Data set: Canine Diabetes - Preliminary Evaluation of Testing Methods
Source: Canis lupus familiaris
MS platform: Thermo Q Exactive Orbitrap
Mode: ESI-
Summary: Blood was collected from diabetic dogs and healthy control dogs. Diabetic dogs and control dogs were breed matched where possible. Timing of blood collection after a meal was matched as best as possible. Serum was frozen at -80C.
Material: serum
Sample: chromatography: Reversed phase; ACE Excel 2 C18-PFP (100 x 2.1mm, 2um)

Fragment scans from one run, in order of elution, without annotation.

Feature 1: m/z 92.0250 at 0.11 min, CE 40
S, >50%: m/z 65.0139
M, 10-50%: m/z 92.0250
W, <10%: m/z 62.9968

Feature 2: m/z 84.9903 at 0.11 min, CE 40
S, >50%: m/z 57.9927
M, 10-50%: m/z 55.9519

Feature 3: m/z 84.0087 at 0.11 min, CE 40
S, >50%: m/z 52.0655 / 57.9929

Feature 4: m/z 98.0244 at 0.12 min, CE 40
S, >50%: m/z 78.9585
W, <10%: m/z 98.0245

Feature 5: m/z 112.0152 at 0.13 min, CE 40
S, >50%: m/z 68.9952
W, <10%: m/z 68.0135 / 92.0850 / 112.0139

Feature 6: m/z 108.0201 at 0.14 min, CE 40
S, >50%: m/z 57.8806 / 66.0092 / 84.7028
M, 10-50%: m/z 65.7306 / 69.8333 / 71.6502

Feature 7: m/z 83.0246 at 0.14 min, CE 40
S, >50%: m/z 83.0247
W, <10%: m/z 68.0010

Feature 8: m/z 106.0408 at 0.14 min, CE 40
S, >50%: m/z 106.0412
M, 10-50%: m/z 79.0294 / 102.0428

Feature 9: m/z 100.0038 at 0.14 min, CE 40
S, >50%: m/z 72.9925
W, <10%: m/z 100.0037

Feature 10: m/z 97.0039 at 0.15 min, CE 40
S, >50%: m/z 78.9585

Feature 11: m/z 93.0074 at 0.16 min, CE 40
S, >50%: m/z 65.0139
W, <10%: m/z 65.9980 / 66.0093 / 66.0173

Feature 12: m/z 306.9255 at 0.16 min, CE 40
S, >50%: m/z 144.9456
M, 10-50%: m/z 90.9711 / 216.9306

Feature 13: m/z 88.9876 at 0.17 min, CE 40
S, >50%: m/z 60.9924 / 88.9876

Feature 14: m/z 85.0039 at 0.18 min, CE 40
S, >50%: m/z 85.0039
W, <10%: m/z 57.9928

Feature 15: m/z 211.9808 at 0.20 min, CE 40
S, >50%: m/z 72.9928
M, 10-50%: m/z 61.9863 / 119.0761 / 130.9625

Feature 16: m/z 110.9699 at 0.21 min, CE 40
S, >50%: m/z 65.9982 / 83.0248 / 110.9699

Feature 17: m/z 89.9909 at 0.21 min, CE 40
S, >50%: m/z 60.9924
W, <10%: m/z 61.9958 / 89.9912

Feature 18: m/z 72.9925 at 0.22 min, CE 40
S, >50%: m/z 72.9926
W, <10%: m/z 63.8544 / 71.4767

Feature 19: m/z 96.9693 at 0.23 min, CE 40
S, >50%: m/z 78.9585
M, 10-50%: m/z 96.9691

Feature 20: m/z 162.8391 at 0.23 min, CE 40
S, >50%: m/z 162.8390
M, 10-50%: m/z 118.9928
W, <10%: m/z 72.9926 / 76.0902 / 92.0853 / 108.9372

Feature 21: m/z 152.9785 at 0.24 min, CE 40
S, >50%: m/z 64.9983 / 108.9889
M, 10-50%: m/z 92.0852 / 98.9842
W, <10%: m/z 58.9680 / 64.0662 / 71.0490 / 91.9108 / 96.9889 / 108.9684 / 123.0333

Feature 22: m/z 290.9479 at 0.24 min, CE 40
S, >50%: m/z 128.9681
M, 10-50%: m/z 59.0699 / 74.9934 / 124.0007 / 159.8620 / 200.9528
W, <10%: m/z 65.9421 / 73.9958

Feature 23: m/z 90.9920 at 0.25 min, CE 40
S, >50%: m/z 60.9926 / 61.9960 / 62.9967 / 65.0139 / 90.9921
M, 10-50%: m/z 72.9926
W, <10%: m/z 51.0530 / 52.8989

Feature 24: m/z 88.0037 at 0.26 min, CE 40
S, >50%: m/z 60.9924
W, <10%: m/z 55.6778 / 67.7317 / 78.7388

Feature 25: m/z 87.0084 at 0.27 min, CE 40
S, >50%: m/z 87.0084
W, <10%: m/z 59.0131 / 81.5025 / 82.8248

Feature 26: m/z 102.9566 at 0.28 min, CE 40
S, >50%: m/z 59.0131
W, <10%: m/z 65.9980 / 92.0827

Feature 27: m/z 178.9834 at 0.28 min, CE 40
S, >50%: m/z 88.9877
M, 10-50%: m/z 60.9924 / 90.9978 / 134.9682 / 134.9879
W, <10%: m/z 90.9778 / 92.0844 / 96.9885 / 122.9591 / 150.9539

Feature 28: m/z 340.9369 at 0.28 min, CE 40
S, >50%: m/z 163.0310 / 171.9437 / 177.0164 / 234.0868

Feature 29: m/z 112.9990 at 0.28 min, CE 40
S, >50%: m/z 68.9952
W, <10%: m/z 112.9993

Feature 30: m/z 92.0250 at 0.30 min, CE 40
S, >50%: m/z 65.0139
M, 10-50%: m/z 92.0250
W, <10%: m/z 62.9968
